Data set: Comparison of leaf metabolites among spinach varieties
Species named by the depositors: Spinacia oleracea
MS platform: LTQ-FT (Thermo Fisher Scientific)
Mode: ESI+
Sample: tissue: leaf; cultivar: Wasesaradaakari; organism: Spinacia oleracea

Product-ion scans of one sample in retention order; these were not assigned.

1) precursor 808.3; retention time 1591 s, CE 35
776.2	100
614.3	27
646.1	12
613.3	11
731.5	10
685.2	4
653.3	4
645.3	3
758.1	2
627.3	2
449.1	1
491.3	1
490.1	1
596.2	1
652.1	1
523.3	1

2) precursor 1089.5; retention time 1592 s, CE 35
927.3	100
735.2	92
753.4	50
470.2	47
573.3	39
1051.1	37
1067.7	31
341.3	30
736.0	29
467.9	26
451.0	26
572.1	21
424.3	21
926.2	19
510.4	18
405.5	15
396.3	15
557.7	13
323.4	11
349.1	11
832.4	10
969.7	10
484.0	9
452.4	9
387.5	9
390.3	9
795.3	9
395.4	8

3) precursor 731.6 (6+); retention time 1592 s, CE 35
831.9	100
826.3	62
799.2	41
822.8	24
793.6	20
828.4	18
693.7	15
799.8	13
790.3	10
950.2	10
838.4	9
795.9	8
795.1	8
688.7	7
692.9	7
1005.3	6
818.2	6
666.4	6
824.9	6
709.9	6
990.9	6
229.2	6
806.0	5
839.1	5
984.1	5
998.5	5
719.8	4
895.5	4

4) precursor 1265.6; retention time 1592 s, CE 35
1109.6	100
1188.5	95
1112.6	20
1118.0	17
1248.6	14
1233.5	12

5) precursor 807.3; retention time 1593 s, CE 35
775.2	100
613.2	35
645.3	14
684.3	5
652.1	5
490.2	2
595.1	2
522.2	1
448.2	1

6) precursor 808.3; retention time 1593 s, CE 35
776.2	100
614.2	28
775.4	16
613.3	13
646.1	13
685.2	5
731.4	5
645.2	5
653.2	5
732.2	2
652.2	2
596.2	2
684.1	1
491.2	1
758.3	1
490.2	1

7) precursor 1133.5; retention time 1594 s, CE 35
1102.2	100
1067.5	65
1025.0	29
732.9	19
1111.8	18
679.3	15
808.5	13

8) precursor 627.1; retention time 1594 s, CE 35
590.3	100
229.2	96
594.4	76
608.5	73
581.5	67
573.0	61
558.1	53
578.0	39
591.9	38
597.0	37
565.9	34
587.7	34
571.2	32
601.5	29
582.1	29
576.9	27
586.4	24
616.7	21
604.7	21
414.2	20
609.3	20
610.8	19
616.0	16
392.2	16
549.0	15
567.0	15
230.2	13
575.6	13

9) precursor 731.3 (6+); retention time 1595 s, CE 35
831.9	100
826.3	59
799.3	51
793.7	28
828.2	22
822.7	18
693.5	12
950.1	11
964.5	8
688.9	8
824.7	8
790.1	7
795.8	7
720.1	7
717.7	7
795.1	6
806.1	6
998.8	6
943.2	6
666.3	6
698.9	6
709.6	6
838.6	6
229.2	5
904.1	5
692.6	5
894.6	4
990.9	4

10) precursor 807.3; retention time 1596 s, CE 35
775.2	100
613.1	35
645.1	14
652.2	6
684.2	5
595.4	2
757.2	2
490.1	1
522.2	1
731.2	1

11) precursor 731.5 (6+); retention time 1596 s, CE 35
831.9	100
826.4	70
799.4	69
822.7	25
828.2	23
693.3	22
793.6	20
795.7	18
688.8	16
950.4	16
964.3	15
709.7	15
838.6	14
998.4	13
686.0	13
790.4	12
818.2	12
999.0	11
979.8	10
828.9	10
229.1	8
835.3	7
990.8	7
754.1	7
991.8	7
824.7	6
717.8	6
794.2	6

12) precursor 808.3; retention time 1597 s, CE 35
776.2	100
614.3	26
646.1	11
613.5	8
731.4	4
685.2	4
653.3	3
645.1	2
612.7	2
758.3	2
491.0	2
652.6	2
684.2	1

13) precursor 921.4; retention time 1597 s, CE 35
878.5	100
800.4	51
731.9	30
908.1	19
593.5	16
732.6	14
726.5	14
765.4	11
705.3	9
728.4	9
459.2	8
597.6	5
780.3	4

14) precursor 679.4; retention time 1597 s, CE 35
647.3	100
522.1	26
629.2	25
661.2	25
630.0	20
490.1	15
650.5	14
651.1	13
591.3	11
561.1	9
396.5	8
639.5	7
619.1	7
643.1	7
626.4	7
653.0	7
465.9	7
464.3	6
635.3	5
502.9	5
438.0	5
548.1	4
627.2	4
401.0	4
377.6	4
532.9	3
633.2	3
585.4	3

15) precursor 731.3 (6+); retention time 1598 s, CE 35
831.9	100
799.3	55
826.3	55
822.8	23
828.2	20
793.7	20
709.7	15
838.8	14
693.4	14
795.6	13
950.2	11
990.9	9
790.1	8
666.3	8
806.1	7
688.7	7
229.3	7
1005.3	6
661.6	6
904.3	6
999.1	5
824.7	5
873.1	5
998.4	5
818.2	5
983.9	4
831.3	4
850.0	4

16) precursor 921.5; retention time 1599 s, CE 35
878.2	100
754.6	85
893.1	41
759.4	40
848.7	33
885.7	30
789.9	22
903.1	16
846.6	15
790.9	15
695.5	14
379.7	13

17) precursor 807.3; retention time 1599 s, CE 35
775.2	100
613.2	32
645.3	12
684.2	5
652.2	5
595.1	4
627.2	4
490.2	2
644.6	2
757.2	1
751.4	1
522.1	1
665.8	1
448.2	1

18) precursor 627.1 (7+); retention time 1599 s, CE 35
693.5	100
688.8	91
799.3	88
666.2	70
661.7	40
793.5	27
608.4	22
692.8	20
685.6	18
658.6	17
663.1	17
717.9	15
594.5	13
229.2	13
699.2	12
838.6	12
690.3	12
581.9	11
796.0	10
678.3	10
754.9	10
716.4	10
616.2	9
934.1	9
590.6	9
740.4	9
768.4	8
760.3	8

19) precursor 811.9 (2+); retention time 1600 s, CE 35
737.5	100
680.9	61
736.8	45
788.9	32
680.1	22
723.3	21
1166.6	16
667.0	15
1165.5	13
793.8	11
794.4	10
666.2	10
1223.6	10
802.5	6
1066.5	6
1067.5	6
728.7	5
1222.6	5
995.5	5
1164.6	5
1167.6	3
738.4	3
722.4	3
1360.6	3
1065.4	3
308.2	2
901.6	2
996.4	2

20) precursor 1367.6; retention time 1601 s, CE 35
1172.8	100

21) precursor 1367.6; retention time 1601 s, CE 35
1178.4	100

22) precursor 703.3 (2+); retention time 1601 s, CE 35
549.1	100
637.1	94
452.1	48
527.2	47
1273.4	44
564.1	42
849.3	36
1126.9	28
819.3	27
681.1	24
571.2	22
965.3	21
526.2	19
771.1	17
498.3	16
386.0	16
775.3	15
298.1	15
680.0	12
483.0	10
425.1	8
518.3	8
995.1	7
615.1	7
689.2	7
614.1	7
373.2	7
625.3	6

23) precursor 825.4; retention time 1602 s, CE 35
734.3	100
777.0	35
627.2	19
554.8	16
728.7	16
709.2	11
771.2	10
706.7	9
770.5	8
732.0	7
802.6	6
390.7	5
511.2	5
662.8	5
644.0	4
807.2	4
809.9	4
632.8	4
793.1	4
628.6	4
781.2	4
724.9	4
392.3	4
730.9	3
330.3	3
629.6	3
584.5	3
553.6	2

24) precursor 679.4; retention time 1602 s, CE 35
647.3	100
661.0	48
612.7	35
522.3	32
457.2	25
603.2	25
650.0	21
601.3	20
503.1	19
640.3	18
668.5	17
519.6	17
663.3	16
332.4	15
633.2	15
517.3	13
201.4	13
629.8	12
611.0	11
652.5	10
490.4	10
664.4	9
439.5	9
395.2	8
499.6	8
643.4	7
357.2	6
438.8	6

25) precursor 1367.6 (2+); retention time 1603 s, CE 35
972.8	100
648.4	51

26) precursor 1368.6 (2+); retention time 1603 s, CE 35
1172.8	100
850.4	23

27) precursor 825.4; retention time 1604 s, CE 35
734.1	100
629.5	27
731.8	21
735.0	11
766.5	11
793.3	11
785.8	9
603.2	9
662.9	9
703.6	8
716.6	7
808.2	7
407.1	6
500.7	6
628.7	5
740.7	5
554.4	5
645.2	4
721.1	4
807.0	4
655.7	4
605.3	3
672.4	3
471.1	3
451.3	3
754.5	3
583.4	2
736.1	2

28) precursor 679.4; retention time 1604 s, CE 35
647.1	100
457.0	82
643.1	45
660.9	43
651.9	32
517.2	28
522.2	25
464.1	24
626.4	22
536.4	22
493.1	22
653.5	20
620.6	20
614.9	20
438.6	20
661.8	19
490.1	15
593.5	14
401.2	12
357.0	11
562.1	10
397.4	10
561.2	9
666.8	9
365.2	9
315.4	9
570.4	8
575.3	8

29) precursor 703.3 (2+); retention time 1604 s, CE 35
549.1	100
637.2	91
527.2	70
564.1	52
1273.2	52
452.1	44
849.3	38
819.3	36
1127.0	35
571.2	29
298.1	23
965.5	22
498.2	20
681.1	20
386.1	18
526.2	18
680.0	16
771.1	16
425.2	12
775.4	11
483.2	10
542.2	9
614.2	9
615.2	9
518.4	9
625.1	8
1083.1	8
410.2	7

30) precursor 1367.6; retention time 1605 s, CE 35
788.4	100
831.4	82

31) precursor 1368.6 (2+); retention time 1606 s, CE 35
1809.0	100
1845.0	46
1585.6	43
1439.7	7

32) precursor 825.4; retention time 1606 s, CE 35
734.3	100
770.7	30
629.6	28
709.0	16
663.3	12
812.9	11
735.1	10
554.3	9
711.8	9
627.3	8
617.2	6
716.4	6
730.9	5
271.2	5
713.0	5
435.4	5
423.4	5
748.3	5
748.9	4
793.0	4
653.4	4
645.2	4
751.1	4
420.3	3
699.4	3
739.2	3
453.4	3
440.4	3

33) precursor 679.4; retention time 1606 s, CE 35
647.3	100
660.9	83
629.0	43
457.2	38
650.0	36
503.0	30
521.9	26
619.0	21
664.2	19
633.5	18
569.6	16
644.5	16
484.4	16
611.2	15
531.8	13
508.3	13
423.5	12
561.6	10
603.3	10
522.5	10
438.8	10
615.2	9
652.9	9
643.5	9
598.2	8
330.8	8
201.2	7
422.6	7

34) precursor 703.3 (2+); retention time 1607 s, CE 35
637.2	100
549.1	95
527.0	65
452.0	50
1273.2	50
564.1	46
849.3	35
1127.2	30
819.4	27
965.3	24
681.0	22
298.1	20
498.1	19
771.1	19
571.2	18
518.1	15
680.0	14
615.1	13
614.0	12
386.1	11
1126.6	10
483.2	9
775.4	9
372.9	8
425.2	8
994.9	8
541.9	7
903.1	7

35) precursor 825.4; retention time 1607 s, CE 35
733.9	100
629.2	55
734.6	46
593.2	32
791.2	28
809.6	27
730.8	26
807.1	24
789.8	22
657.0	21
555.3	20
710.7	17
793.2	17
800.5	15
721.8	14
763.7	14
663.4	13
626.3	10
704.7	9
662.6	9
738.7	9
719.9	9
471.3	8
627.0	8
492.5	8
435.1	7
269.9	7
423.6	6

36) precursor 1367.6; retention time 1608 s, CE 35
1305.2	100
1086.7	11

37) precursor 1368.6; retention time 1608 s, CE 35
1106.8	100

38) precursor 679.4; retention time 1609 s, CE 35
647.2	100
503.0	60
457.2	49
660.9	45
485.1	41
517.3	41
643.3	39
552.0	38
629.2	34
521.5	32
518.4	31
328.4	31
662.0	31
633.2	30
464.1	27
499.4	26
522.2	25
646.6	24
375.4	23
654.3	22
545.0	21
401.3	20
322.9	19
421.2	18
615.2	18
490.0	18
395.5	17
241.4	14

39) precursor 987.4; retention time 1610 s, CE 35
858.6	100
733.7	94
500.7	90
655.3	61
791.2	25

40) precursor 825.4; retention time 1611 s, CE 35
804.9	100
734.6	74
731.1	67
778.5	50
630.0	50
734.0	29
612.4	28
716.9	24
806.7	24
757.6	24
789.3	22
793.0	22
622.6	21
802.0	19
550.4	18
808.7	17
641.2	16
539.4	15
471.0	14
694.4	13
449.2	13
529.0	10
249.2	10
662.9	9
793.7	9
311.6	9
525.6	8
609.7	7

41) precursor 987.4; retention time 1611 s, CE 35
969.6	100
972.0	86
956.9	15
918.7	5

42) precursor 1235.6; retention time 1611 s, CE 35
1201.3	100
1203.2	45
1186.2	34
1198.3	34
1183.9	31
1160.2	26
1142.4	23
1206.9	21
1208.2	21
1191.1	19
1215.6	18
1139.8	13
1195.0	11
1219.1	10

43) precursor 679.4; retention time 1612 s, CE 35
647.2	100
661.1	59
502.9	57
522.1	40
457.2	40
561.6	38
629.3	25
612.3	22
623.9	14
556.9	13
617.7	11
341.2	11
648.3	10
508.0	10
393.1	10
337.2	10
396.6	10
631.4	10
587.4	9
620.1	8
656.6	8
490.3	8
574.5	8
377.1	8
298.0	7
359.0	7
478.0	7
401.4	7

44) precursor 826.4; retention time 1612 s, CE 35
785.5	100
788.6	78
780.3	78
807.4	48
752.3	46
811.7	40
696.0	37
798.2	36
447.9	30
794.8	28
805.9	27
777.2	25
767.8	24
682.2	23
749.8	21
743.8	20
646.2	17
671.1	15
510.4	15
728.8	13
396.4	13
531.3	13
393.3	13
808.4	12
810.2	11
415.4	11
661.4	11
678.2	10

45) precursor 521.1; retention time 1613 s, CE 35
345.1	100

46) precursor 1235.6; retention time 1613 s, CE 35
1194.6	100
1162.5	63
1196.0	62
1190.3	42
599.1	39
1195.4	23
1206.7	23
857.2	10
1218.0	9
1069.9	7
1146.7	7
968.4	6
390.2	2

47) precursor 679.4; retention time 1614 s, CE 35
647.2	100
457.2	75
503.1	65
660.8	61
377.4	29
522.3	27
633.3	27
464.1	26
590.3	22
653.5	22
629.1	22
614.9	18
489.9	18
439.1	17
607.9	16
632.1	15
438.1	15
652.9	15
645.8	15
420.7	15
359.4	14
393.2	14
610.8	13
485.2	12
589.0	12
565.3	10
562.8	10
343.1	9

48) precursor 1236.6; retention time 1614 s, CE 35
1059.8	100
1202.4	49
1030.3	24
1021.1	23
825.5	17
438.8	13
956.5	5

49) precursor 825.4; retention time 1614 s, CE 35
792.7	100
777.3	65
646.7	57
687.8	44
801.1	31
776.0	30
800.3	29
507.5	28
627.2	28
741.4	25
735.6	24
391.2	21
807.2	18
572.4	18
372.1	17
642.3	16
645.1	14
403.5	12
481.4	11
649.3	11
705.3	10
789.1	10
643.3	9
247.1	8
423.4	8
453.5	7
582.4	7
780.6	6

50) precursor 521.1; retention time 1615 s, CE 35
345.1	100

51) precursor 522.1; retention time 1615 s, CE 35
346.1	100
345.1	57
